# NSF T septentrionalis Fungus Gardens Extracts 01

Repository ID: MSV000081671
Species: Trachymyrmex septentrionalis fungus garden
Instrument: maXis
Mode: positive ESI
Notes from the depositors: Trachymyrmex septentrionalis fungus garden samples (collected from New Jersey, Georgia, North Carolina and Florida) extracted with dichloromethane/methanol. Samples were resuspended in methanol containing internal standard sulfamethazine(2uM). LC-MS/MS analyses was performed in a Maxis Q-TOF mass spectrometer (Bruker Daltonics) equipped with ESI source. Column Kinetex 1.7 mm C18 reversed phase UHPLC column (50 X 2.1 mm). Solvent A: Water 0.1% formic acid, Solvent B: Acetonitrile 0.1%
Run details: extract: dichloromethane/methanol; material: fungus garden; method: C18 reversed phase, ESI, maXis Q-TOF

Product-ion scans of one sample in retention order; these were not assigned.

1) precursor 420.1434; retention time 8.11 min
206.0159 12
207.1107 10
214.0905 8
233.1966 14
237.1263 10
248.1742 13
250.0717 11
264.0923 11
284.0587 100
286.0471 11
289.1973 15
303.1390 8
311.1199 10
319.1999 15
337.2054 12
345.2228 9
359.2058 9
405.9356 6

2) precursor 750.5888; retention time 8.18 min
184.0679 3
236.1481 5
275.2069 3
456.3751 6
471.2732 3
472.1872 4
474.3727 19
475.3819 6
496.4018 5
512.3570 5
513.3558 4
612.4177 3
734.5924 23
735.6021 8
736.6186 21
747.4629 4
748.6085 4
750.5876 100

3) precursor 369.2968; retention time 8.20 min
187.1123 7
213.1691 9
220.1724 10
245.2137 6
324.3225 6
355.2139 4
367.3270 8
367.4021 11
367.4303 7
369.2981 100

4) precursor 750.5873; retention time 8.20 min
325.2654 4
437.3017 5
456.3618 5
474.3784 30
475.3842 10
484.3686 4
494.3640 4
496.3617 4
498.3695 3
512.3559 11
606.5425 4
611.4575 4
734.5963 17
735.5897 6
736.6019 18
747.5855 4
748.6020 5
750.5877 100

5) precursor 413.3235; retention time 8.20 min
167.9930 8
201.0909 4
214.1789 17
247.0665 6
253.1082 6
255.0952 10
319.1919 23
320.8782 6
321.2079 5
335.2959 5
336.2546 6
337.2033 30
354.0656 6
379.1923 6
384.2847 7
397.2192 16
411.1978 5
413.3225 100

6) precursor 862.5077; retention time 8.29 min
184.0725 12
283.0276 12
566.2006 9
582.2837 9
600.4990 13
601.5217 28
603.5128 9
621.4828 19
622.4849 16
743.4603 10
743.9836 9
745.4712 31
746.4851 15
804.5486 100
805.5387 32
806.5620 12
827.4726 9
860.4363 11

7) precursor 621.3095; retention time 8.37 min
195.0753 2
253.1255 2
283.1377 1
313.1129 1
361.3426 2
375.1289 2
392.2646 2
394.2036 1
407.2199 2
415.1350 1
433.1498 13
459.4584 1
467.7941 2
486.3315 2
565.2442 22
566.2551 3
618.3885 2
621.3097 100

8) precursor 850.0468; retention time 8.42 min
187.1514 5
239.2390 6
279.2295 4
282.2781 5
372.6563 5
405.3052 9
551.5087 6
570.2982 4
575.4985 61
576.5088 18
589.4755 5
729.4280 5
736.6063 5
760.5488 6
765.6016 4
807.9970 100
809.0073 34
848.4804 10

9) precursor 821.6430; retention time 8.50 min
175.1109 3
191.1036 15
192.1080 2
227.1414 2
231.1390 2
267.1713 2
393.3147 27
394.3188 5
411.3250 100
412.3294 29
413.3302 6
731.5305 2
734.5909 3
735.5294 2
759.5861 2
790.5892 2
804.5502 2
818.6135 2

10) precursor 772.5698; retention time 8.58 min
184.0748 20
411.7796 5
478.3535 6
494.3454 19
495.3370 6
496.3617 14
685.5015 30
686.4999 20
687.5110 25
688.5172 6
689.5330 14
736.6058 14
737.6164 7
752.6183 7
754.5646 100
755.5610 54
756.5677 12
770.6010 9

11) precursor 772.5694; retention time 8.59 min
184.0703 6
194.9999 6
474.3755 7
478.3501 6
494.3490 17
495.3549 5
496.3716 19
631.5717 5
685.5038 45
686.5006 11
687.5061 15
736.6012 10
737.6148 6
753.6011 5
754.5612 100
755.5738 48
756.5647 18
757.5672 6

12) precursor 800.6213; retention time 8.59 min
184.0723 65
599.5009 44
621.4832 100
622.4829 15
628.4751 40
629.4755 32
682.5166 36
683.5266 25
712.5117 18
715.5433 30
717.4478 16
732.5871 25
745.4743 75
750.5831 71
751.5917 36
764.6072 24
798.5998 18
800.6267 18

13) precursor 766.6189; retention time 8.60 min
184.0712 20
237.1506 12
474.3790 17
481.3720 11
482.3716 9
488.3901 16
498.3789 15
499.3857 16
500.3856 41
502.4060 9
577.5045 19
748.6130 41
749.6098 30
750.6038 9
762.6158 100
763.6200 87
764.6254 28
766.6102 19

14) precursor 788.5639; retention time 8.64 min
184.0727 100
185.0748 22
186.0764 13
496.3622 10
498.3840 5
697.5235 10
698.5330 5
701.5286 7
752.5867 5
753.6061 7
754.6085 6
758.5900 12
759.5936 7
770.5497 7
771.5614 6
784.6054 5
786.6035 7
788.5643 7

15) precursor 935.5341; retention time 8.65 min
184.0736 5
223.1482 2
229.1365 2
307.1060 2
457.2794 2
577.5169 2
621.4775 2
622.4859 3
650.9474 2
673.4326 2
804.5441 2
805.5323 2
931.6812 5
932.6056 3
932.6995 5
932.7645 2
933.7142 4
935.5355 100

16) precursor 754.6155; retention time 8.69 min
184.0735 61
474.3785 26
476.3893 5
496.3611 7
498.3824 11
597.4924 11
598.4857 6
669.4989 7
671.5149 27
734.5882 8
735.6014 6
736.6088 100
737.6093 39
738.6139 8
750.5872 9
751.5916 14
751.6392 5
752.5994 51

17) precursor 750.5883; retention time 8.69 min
236.1514 9
474.3813 42
475.3769 6
496.3551 8
498.3727 8
512.3596 7
513.3593 5
730.5804 12
731.5601 5
733.5679 5
734.5883 13
735.5937 6
736.6086 49
737.6192 5
746.5960 5
747.5941 6
748.6063 9
750.5883 100

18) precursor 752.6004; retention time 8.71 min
184.0741 20
456.3674 9
457.3716 4
474.3796 32
475.3841 12
478.3537 4
498.3741 6
499.3786 4
512.3530 6
597.4797 7
667.5002 3
734.5923 12
735.6031 6
736.6100 100
737.6059 32
738.6182 10
750.5889 49
752.6021 48

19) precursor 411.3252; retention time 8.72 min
173.0932 46
175.1142 17
189.0952 20
191.1056 100
192.1189 16
215.1403 18
227.1441 16
229.1568 18
241.1901 14
269.1881 22
286.1929 16
288.2085 23
315.2374 21
395.3298 28
395.3715 13
396.3111 13
396.3270 16
411.3200 53

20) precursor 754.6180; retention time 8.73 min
184.0727 80
474.3785 29
475.3827 8
496.3723 11
498.3790 18
597.4863 19
598.4943 10
671.5219 37
711.9598 8
734.5968 11
735.5903 12
736.6097 100
737.6118 49
738.6081 16
750.5831 9
751.4977 7
751.5850 13
752.6009 39

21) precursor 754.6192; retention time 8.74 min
184.0737 40
236.1446 6
474.3789 17
475.3789 6
496.3620 7
498.3822 17
597.4898 9
669.5025 6
671.5194 31
684.5518 9
734.5872 16
736.6098 100
737.6105 52
738.6164 10
750.5967 10
751.5883 9
752.6037 31
754.6115 7

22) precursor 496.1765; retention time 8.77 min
219.1484 17
222.1271 24
237.1488 15
260.0169 20
273.1544 15
300.0568 17
315.1737 15
378.0991 100
379.1002 16
380.0911 15
388.1843 17
390.2505 16
392.4191 15
418.1301 36
438.1914 15
493.3269 17
494.3394 22
496.1717 83

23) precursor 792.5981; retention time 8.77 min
184.0729 85
498.3764 30
502.4094 32
512.3571 44
621.4781 18
622.4933 20
652.4753 35
692.5137 41
693.5153 19
756.5748 27
757.5731 22
758.5961 100
759.5981 51
774.5839 75
775.5938 56
776.5984 36
790.5703 18
792.5978 67

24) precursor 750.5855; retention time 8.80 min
456.3622 10
474.3804 58
496.3698 8
498.3818 11
499.3881 6
512.3586 14
514.3706 7
730.5569 28
731.5647 29
734.6000 21
735.5998 7
736.6053 76
737.6080 10
746.5960 10
747.4347 6
747.6022 13
748.6000 16
750.5840 100

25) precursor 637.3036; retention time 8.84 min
181.1049 3
184.0721 3
260.9954 3
289.1747 4
308.1020 3
337.0204 10
352.3031 3
363.1657 3
393.0857 32
394.0881 7
443.1441 3
449.1547 4
469.1164 5
525.1774 7
526.1900 3
581.2473 8
635.3920 3
637.3042 100

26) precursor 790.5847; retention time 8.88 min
184.0722 89
478.3493 28
496.3631 57
498.3783 52
512.3572 30
603.5330 29
701.4957 44
702.4975 41
703.4968 27
754.5575 37
756.5804 97
757.5745 38
758.5944 90
759.5889 34
772.5746 100
773.5758 46
788.5247 30
790.5855 80

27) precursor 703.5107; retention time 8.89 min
184.0712 8
185.0977 8
237.1144 9
251.1251 13
252.1281 14
267.2056 7
314.2790 8
363.2506 100
363.3210 11
364.2500 15
365.1410 9
423.3023 8
446.3488 11
475.4436 10
599.3917 10
643.4293 20
644.4260 10
701.4916 12

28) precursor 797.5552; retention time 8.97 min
184.0732 100
307.1638 3
402.2480 4
474.3709 4
484.3935 4
502.4201 9
512.3631 5
539.3960 3
613.4774 5
709.5038 15
710.5052 4
737.4855 4
747.5527 4
762.6240 8
763.6335 9
764.6346 4
779.6245 7
793.5724 5

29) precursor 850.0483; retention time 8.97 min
184.0723 11
242.1429 4
277.2129 7
425.3000 6
480.4145 5
525.3317 6
533.2193 5
562.2347 5
575.5022 74
576.5040 23
589.4910 11
666.6335 8
698.6105 5
790.4826 6
791.4905 7
808.0026 100
809.0008 13
815.3570 4

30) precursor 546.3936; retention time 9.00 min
183.0754 42
184.0782 36
186.0849 33
211.0956 32
223.1034 38
237.0821 40
251.0913 46
281.1364 36
287.1803 38
313.1929 32
360.1934 31
372.2453 39
376.2446 31
421.9677 40
434.2528 59
452.8643 32
543.4226 100
544.4215 39

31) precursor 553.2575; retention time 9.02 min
179.0370 8
183.0616 10
211.0985 13
215.1643 9
221.0449 14
225.0402 13
257.0807 11
279.1252 9
305.1684 12
308.2878 9
308.3197 8
361.9775 13
373.0795 11
380.2049 9
439.2305 23
463.2060 8
491.3215 12
551.3542 100

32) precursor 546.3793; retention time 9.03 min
181.0830 6
183.0692 12
193.0846 7
195.0933 8
238.0987 7
250.0771 17
279.1848 7
280.1569 7
311.2939 7
315.2193 6
377.1933 12
411.2541 11
434.2508 36
489.3146 14
490.3153 10
504.3104 6
544.3552 14
546.3770 100

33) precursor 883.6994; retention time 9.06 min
185.0721 3
283.0194 2
284.0342 3
333.2000 6
451.3154 3
473.2525 3
528.3015 5
573.4799 4
577.5143 5
599.4857 3
606.4742 4
627.4625 8
628.4589 3
628.4972 3
629.4739 3
881.5903 3
881.7570 3
883.6966 100

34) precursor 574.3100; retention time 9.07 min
242.9845 14
259.1675 26
291.1154 31
299.0513 29
347.1770 70
349.1830 16
361.1415 32
368.1510 18
375.0990 15
389.1358 17
389.1690 13
418.2071 14
445.1953 100
487.2013 24
543.2713 30
544.2761 21
571.4153 71
572.4178 40

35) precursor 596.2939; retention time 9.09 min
180.1835 7
235.1626 11
238.1098 8
240.1547 7
261.1788 8
267.0031 7
271.1007 7
356.0765 11
358.0634 7
364.1829 9
378.3329 12
420.0033 11
497.2786 14
534.3891 8
593.5819 10
594.3201 12
594.3977 13
596.2918 100

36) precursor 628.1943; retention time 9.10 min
223.0607 24
225.0438 18
266.1342 9
266.9974 18
268.9790 8
281.0520 16
285.0092 27
286.0109 14
299.0608 38
300.0590 15
304.0175 8
341.0132 14
355.0674 100
356.0742 33
357.0715 15
359.0290 34
360.0278 11
373.0860 10

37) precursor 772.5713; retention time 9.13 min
184.0726 25
236.1486 6
494.3498 6
496.3662 21
498.3829 14
499.3851 5
510.3392 16
512.3652 5
575.4988 12
687.5057 10
751.5955 9
754.5533 7
755.5622 6
756.5734 27
757.5880 6
758.5702 6
769.6088 5
772.5719 100

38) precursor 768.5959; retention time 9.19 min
184.0735 57
236.1477 14
474.3738 39
494.3431 17
496.3671 15
512.3527 34
599.4271 15
628.4707 39
668.5077 32
732.5707 49
733.5809 36
734.5897 25
750.5862 100
751.5925 54
764.6295 41
765.6444 27
766.6363 49
768.5928 48

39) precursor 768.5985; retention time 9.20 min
184.0747 79
474.3755 54
496.3626 16
512.3588 17
623.5026 17
627.5317 16
628.4864 20
629.5491 18
668.5084 16
732.5739 47
734.5930 24
735.5878 21
750.5841 100
751.5880 62
764.6370 30
765.6402 15
766.6243 40
768.5962 62

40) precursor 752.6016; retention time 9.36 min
184.0734 16
413.2746 5
456.3644 5
474.3761 19
475.3763 12
496.3535 7
514.3762 9
667.4965 7
732.5667 25
733.5802 6
734.5958 20
735.5942 8
736.6002 7
748.5668 5
748.6189 8
749.5929 13
750.6137 30
752.5983 100

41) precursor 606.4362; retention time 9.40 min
217.1205 48
235.1371 13
258.1476 70
259.1332 11
276.1581 100
277.1679 10
322.1635 39
336.1830 37
337.1788 15
364.1752 25
382.1824 13
382.2133 13
434.2915 51
435.2868 28
448.3179 11
494.3080 37
603.4003 16
606.4315 47

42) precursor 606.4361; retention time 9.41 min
190.1275 11
234.1508 10
235.1319 29
236.1352 11
245.1172 8
258.1496 54
259.1477 13
276.1591 100
277.1661 13
304.1513 14
322.1647 67
323.1627 7
336.1796 30
364.1765 20
434.2882 66
435.2925 11
494.3086 16
606.4329 27

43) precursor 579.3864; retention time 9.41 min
186.1449 3
281.1722 14
282.1771 4
299.2216 10
300.2260 5
309.3066 2
310.3205 2
311.0582 2
321.2006 9
347.1827 3
364.2440 3
413.2605 3
414.3472 3
438.2227 3
467.2607 5
577.3660 18
577.4811 3
579.3894 100

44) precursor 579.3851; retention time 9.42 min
221.2308 3
232.0717 3
281.1691 8
283.2015 3
299.2182 9
300.2233 4
321.2077 9
337.1970 4
343.2368 4
401.0219 3
414.2809 4
467.2653 5
519.4037 3
535.4268 3
542.3369 4
576.5794 3
577.3729 9
579.3845 100

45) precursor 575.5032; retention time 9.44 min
195.1000 19
223.0547 20
226.1076 26
236.2095 21
237.1078 21
241.0686 21
292.2158 19
297.1443 23
300.2301 19
331.2368 17
405.2379 18
410.7533 17
461.3063 19
467.2675 32
511.3890 17
573.3641 16
573.4229 100
573.5114 17

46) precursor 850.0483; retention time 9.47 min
184.0758 6
273.1231 4
291.1227 4
309.1332 5
313.2819 4
547.4644 5
548.4800 4
575.5034 62
576.4979 12
589.4850 4
589.5188 4
667.6274 4
789.5453 4
807.9979 100
809.0040 22
810.0073 4
846.5244 4
847.5441 13

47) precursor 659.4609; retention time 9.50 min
199.1808 8
239.2256 9
251.1357 9
321.7406 8
353.2090 21
354.2070 11
381.2811 8
417.2744 11
419.2796 8
465.3330 8
547.3466 13
548.3537 8
563.4968 12
577.4526 15
578.4537 8
599.4415 46
600.4398 10
659.4554 100

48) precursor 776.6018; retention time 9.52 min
184.0736 100
185.0769 7
236.1465 6
496.3639 15
497.3635 7
498.3709 13
499.3846 5
502.4033 5
512.3590 5
693.9940 6
756.5724 4
758.5924 86
759.5952 41
760.6013 6
762.6234 44
763.6259 5
774.5954 30
776.5975 7

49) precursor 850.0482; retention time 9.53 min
313.2746 6
355.0774 5
547.4710 36
548.4850 7
549.4175 15
551.4088 6
575.5044 73
576.5101 23
577.5366 5
591.4863 5
599.5093 5
767.5171 5
807.9982 100
808.9965 12
832.5382 4
846.5417 9
847.5384 6
850.0480 12

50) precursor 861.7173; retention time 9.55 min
275.2031 14
283.0224 79
284.0189 12
293.2126 96
294.2158 22
295.2269 13
311.2218 12
313.2810 12
551.5028 30
575.4994 27
576.4994 15
599.5098 14
605.4761 100
606.4824 37
804.5336 17
857.5751 15
858.5057 23
859.5258 25

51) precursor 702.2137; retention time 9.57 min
223.0617 23
225.0428 22
266.9995 12
281.0528 11
285.0102 28
297.0823 10
299.0623 42
300.0610 21
301.0538 10
341.0193 33
355.0694 100
356.0711 38
357.0677 21
359.0270 67
360.0315 19
429.0872 18
563.5007 32
564.5073 11

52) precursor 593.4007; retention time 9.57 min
193.0492 6
197.9412 5
211.0511 7
213.0721 7
268.1138 5
279.2014 5
369.1434 8
381.2155 5
479.2668 7
480.2776 6
481.2779 33
482.2794 15
529.4973 4
531.3604 12
533.3801 5
591.3814 46
591.4884 4
593.3982 100

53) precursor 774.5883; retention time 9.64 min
184.0736 27
276.2671 7
334.1633 12
352.1745 9
498.3744 19
499.3771 9
512.3580 9
593.4548 10
714.4930 22
715.4916 7
757.5771 9
758.5900 68
759.5930 29
760.5942 8
772.4982 8
772.5342 10
772.5972 11
774.5923 100

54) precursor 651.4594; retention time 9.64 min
251.1402 8
295.1372 9
309.1848 9
324.9859 8
335.2644 6
339.3056 8
367.3068 9
369.1825 7
397.4108 6
512.2156 7
516.3018 7
573.6003 7
613.4970 7
648.6211 10
649.4161 7
649.4867 11
649.6534 9
651.4579 100

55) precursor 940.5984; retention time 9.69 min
415.1761 7
416.1774 4
471.2359 3
472.2394 8
473.2493 4
529.3137 4
582.2415 4
584.2538 2
599.5005 2
600.5104 3
639.3032 2
677.3743 3
936.6716 2
936.7357 3
937.7405 9
938.6958 4
938.7544 6
940.5992 100

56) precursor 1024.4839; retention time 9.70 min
241.9279 63
296.9502 25
494.2827 28
592.1726 25
594.1924 29
598.4935 36
599.4960 72
600.5037 34
858.4313 100
870.4274 26
885.4411 45
886.4173 32
886.4821 33
900.4174 41
914.4164 59
915.4263 45
942.4088 38
1021.6467 46

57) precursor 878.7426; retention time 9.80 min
239.2366 13
275.1941 25
286.9968 15
293.2116 100
294.2170 23
305.9824 21
551.5054 34
552.4958 23
573.4842 91
574.4857 19
574.5247 12
575.4999 19
577.5165 17
605.4789 80
606.4796 54
817.7283 12
875.5620 13
878.7313 21

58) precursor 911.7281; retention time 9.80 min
277.2157 5
306.2288 5
335.2229 7
336.2267 7
337.2722 5
541.4825 5
575.5089 5
599.4987 8
605.5457 5
613.4828 7
615.4960 6
618.5269 7
629.4796 9
653.4686 4
907.7162 4
909.5640 4
909.7132 38
911.7317 100

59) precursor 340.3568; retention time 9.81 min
219.1191 9
228.2350 6
238.2568 8
254.2229 10
256.2608 26
257.2656 15
297.1699 9
308.1347 8
338.2342 7
338.3438 9
340.3594 100

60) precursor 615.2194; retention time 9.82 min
167.9900 26
169.9872 4
190.9055 6
215.0523 3
240.1907 3
281.2863 4
283.0288 5
287.2346 4
301.0530 8
448.2347 100
449.2341 29
450.2445 7
450.3498 3
458.3866 4
523.4615 4
595.4487 4
612.5157 3
613.6064 4

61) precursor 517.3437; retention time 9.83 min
181.1247 5
196.9868 4
249.1271 4
251.0443 56
273.1129 6
295.1085 4
299.2810 4
307.1094 72
308.1117 22
314.2390 4
325.0836 4
363.1711 100
364.1738 18
407.2523 7
419.2345 10
485.3642 4
486.3508 4
515.2460 5

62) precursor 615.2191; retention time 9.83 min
167.9957 34
221.1375 5
225.0368 5
245.2255 15
262.2216 4
299.0736 7
322.1875 5
334.9688 5
355.0778 4
393.3319 4
440.3787 5
448.2314 100
449.2374 35
450.2407 16
531.4072 5
556.5881 6
598.5477 5
613.3585 5

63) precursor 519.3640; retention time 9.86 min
266.1815 10
281.3155 16
295.1112 10
306.2209 14
371.1110 16
371.3424 14
377.2625 9
378.3090 11
407.1776 14
407.2405 49
450.2875 9
459.3874 9
486.4348 9
490.1849 12
516.4485 13
516.4814 9
517.3840 18
519.3643 100

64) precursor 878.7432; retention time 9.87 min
275.2070 9
276.2049 16
283.0210 10
293.2117 70
294.2145 20
313.2771 14
551.5020 43
552.5068 12
573.4787 19
575.4960 10
577.5154 13
588.4644 9
597.4918 10
605.4753 100
606.4877 35
607.4882 10
875.5559 9
878.7428 19

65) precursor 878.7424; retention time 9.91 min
275.2060 10
277.1995 10
293.2086 100
294.2115 52
305.9855 26
313.2717 15
467.3698 10
551.5016 61
552.4996 14
573.4846 15
574.5034 15
605.4763 74
606.4774 36
818.5521 12
875.5903 14
875.6840 14
876.8328 10
878.7513 11

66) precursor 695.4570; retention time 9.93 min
194.0996 23
203.1517 25
265.2565 26
271.0456 23
322.1654 23
344.9988 28
392.2622 28
456.3347 50
575.5016 100
575.5410 30
576.5068 74
595.4688 37
597.4783 65
598.5076 21
599.5033 49
692.5623 21
693.4155 27
693.4658 27

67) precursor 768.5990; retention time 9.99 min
236.1511 38
412.2645 10
456.3672 14
474.3813 47
475.3866 19
499.4168 10
502.4037 15
512.3665 10
513.3595 13
681.5278 14
734.5925 100
735.5946 78
736.5936 14
750.5834 24
751.5774 20
764.6380 30
765.6336 25
766.6280 32

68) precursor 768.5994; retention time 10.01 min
236.1474 14
456.3661 9
474.3793 54
498.3744 11
512.3615 17
680.5007 12
681.5029 11
732.5785 14
733.5838 15
734.5919 100
735.5956 63
736.5998 16
750.5848 61
751.5923 40
764.6342 55
765.6331 30
766.6380 33
768.5961 10

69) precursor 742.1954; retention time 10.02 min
236.1470 8
239.0928 7
299.0614 13
341.0148 5
359.0293 7
360.0278 5
474.3788 22
475.3811 24
476.3888 21
481.3679 6
484.3588 8
499.3824 8
500.3915 15
501.3966 8
737.6125 8
738.6166 100
739.6219 65
740.6316 26

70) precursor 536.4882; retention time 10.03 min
195.1277 15
224.1645 14
229.0989 11
239.1478 53
240.2368 14
254.0428 12
282.2773 100
285.0138 12
287.1742 14
290.1958 13
300.0667 14
321.2040 16
326.9612 12
356.1208 14
365.1628 12
370.2539 20
511.2776 16
533.3818 12

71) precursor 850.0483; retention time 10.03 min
199.1451 4
264.2359 5
283.0185 3
359.0276 4
380.2099 8
441.2278 4
492.2689 3
575.5048 10
576.5078 3
577.5165 3
675.9753 5
736.6068 3
807.9962 100
809.0064 21
810.0369 3
815.0089 3
847.5548 4
847.6356 4

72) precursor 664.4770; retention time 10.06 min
227.2011 14
278.1438 15
279.1421 11
436.2523 8
440.2256 17
492.3296 22
493.3323 8
508.3596 10
548.3802 8
552.3560 81
553.3719 10
554.3692 8
591.3666 8
606.4608 7
661.4961 17
661.6190 9
662.4940 52
664.4780 100

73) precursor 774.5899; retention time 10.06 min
184.0723 39
223.0652 27
236.1486 66
237.1557 29
299.0676 58
355.0708 94
356.0709 32
359.0286 42
371.0959 41
498.3778 100
499.3877 29
512.3590 35
514.3706 28
693.9880 39
756.5769 60
759.6133 28
771.6021 43
772.6146 61

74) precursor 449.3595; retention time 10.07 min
173.1327 9
270.9413 4
283.2548 10
300.2906 7
337.2422 18
350.3190 5
375.3627 7
405.2983 7
405.3530 7
408.4700 5
409.4533 6
416.2191 8
420.3777 6
433.3497 8
436.0929 4
447.3068 10
447.3698 24
449.3650 100
